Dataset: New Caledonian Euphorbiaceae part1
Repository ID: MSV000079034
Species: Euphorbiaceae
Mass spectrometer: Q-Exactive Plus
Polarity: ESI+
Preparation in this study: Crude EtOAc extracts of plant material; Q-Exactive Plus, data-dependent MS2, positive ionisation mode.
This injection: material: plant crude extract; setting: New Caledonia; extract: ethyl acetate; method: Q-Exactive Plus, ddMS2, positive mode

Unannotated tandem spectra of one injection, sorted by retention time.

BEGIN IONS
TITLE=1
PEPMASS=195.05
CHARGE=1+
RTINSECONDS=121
118.9250 5
133.0284 34
134.0317 100
135.0334 12
137.0595 6
138.0630 17
145.0283 21
149.0598 5
150.0630 14
166.0580 22
177.0546 22
178.0259 5
179.0293 47
180.0307 8
END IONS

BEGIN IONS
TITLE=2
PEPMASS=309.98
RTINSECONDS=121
164.0464 32
177.0179 19
192.0413 100
193.0477 12
214.0333 21
223.0389 13
END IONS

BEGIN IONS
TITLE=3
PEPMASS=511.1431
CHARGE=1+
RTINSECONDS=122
63.9010 100
166.0380 6
189.0553 7
227.0519 7
245.0624 57
275.0526 39
276.0549 6
307.0779 66
511.1432 43
END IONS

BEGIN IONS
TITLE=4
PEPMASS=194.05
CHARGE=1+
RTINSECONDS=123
133.0284 94
134.0316 14
137.0596 17
149.0597 11
165.0546 19
178.0260 40
179.0293 6
194.0528 100
END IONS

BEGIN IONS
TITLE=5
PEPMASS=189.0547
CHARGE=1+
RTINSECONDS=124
69.0340 1
79.0216 1
105.0701 1
129.0335 17
131.0492 2
161.0597 11
189.0546 100
END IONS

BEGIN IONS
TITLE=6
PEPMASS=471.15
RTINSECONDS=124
50.0403 6
78.0927 6
97.0283 8
114.0915 41
119.0493 31
127.0387 9
147.0438 100
175.0385 15
189.0543 52
193.0491 10
317.3393 6
END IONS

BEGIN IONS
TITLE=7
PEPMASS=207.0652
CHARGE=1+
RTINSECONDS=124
79.0547 8
91.0546 46
119.0493 100
120.0527 5
133.0649 5
147.0440 85
148.0475 6
149.0962 5
165.0549 7
175.0392 18
184.9696 13
189.0544 18
207.0656 7
END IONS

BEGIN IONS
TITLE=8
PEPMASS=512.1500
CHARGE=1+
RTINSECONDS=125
64.9614 18
175.0392 6
215.0313 15
229.0469 16
245.0629 100
246.0672 11
257.0411 14
267.0860 8
275.0523 50
276.0567 13
289.0688 32
307.0783 100
308.0822 23
512.1454 48
END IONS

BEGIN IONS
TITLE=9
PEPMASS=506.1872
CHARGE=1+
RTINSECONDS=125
85.0288 9
98.8905 5
109.0285 13
119.0494 8
127.0392 7
135.0307 5
147.0439 100
165.0542 6
175.0392 29
179.0701 12
189.0543 76
193.0482 7
207.0660 10
END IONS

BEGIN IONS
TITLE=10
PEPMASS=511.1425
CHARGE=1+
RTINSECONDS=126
64.0830 50
187.0361 4
197.0211 7
215.0309 13
227.0522 7
229.0470 23
245.0629 84
247.0576 7
257.0418 7
267.0859 4
275.0522 43
289.0680 38
307.0787 79
511.1416 100
END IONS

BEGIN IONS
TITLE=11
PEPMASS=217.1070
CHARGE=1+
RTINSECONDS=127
55.0549 10
83.0496 18
85.0652 4
87.0445 5
89.0239 4
89.0601 9
101.0600 15
111.0443 65
127.0756 7
129.0546 8
155.0702 100
156.0735 5
173.0808 39
217.1069 22
END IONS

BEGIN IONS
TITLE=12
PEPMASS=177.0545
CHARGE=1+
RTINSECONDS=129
89.0389 3
91.0546 7
93.0702 16
103.0545 19
105.0701 23
117.0336 14
121.0648 20
121.1013 3
128.9510 6
131.0491 18
145.0283 33
149.0596 44
159.0439 37
177.0545 100
END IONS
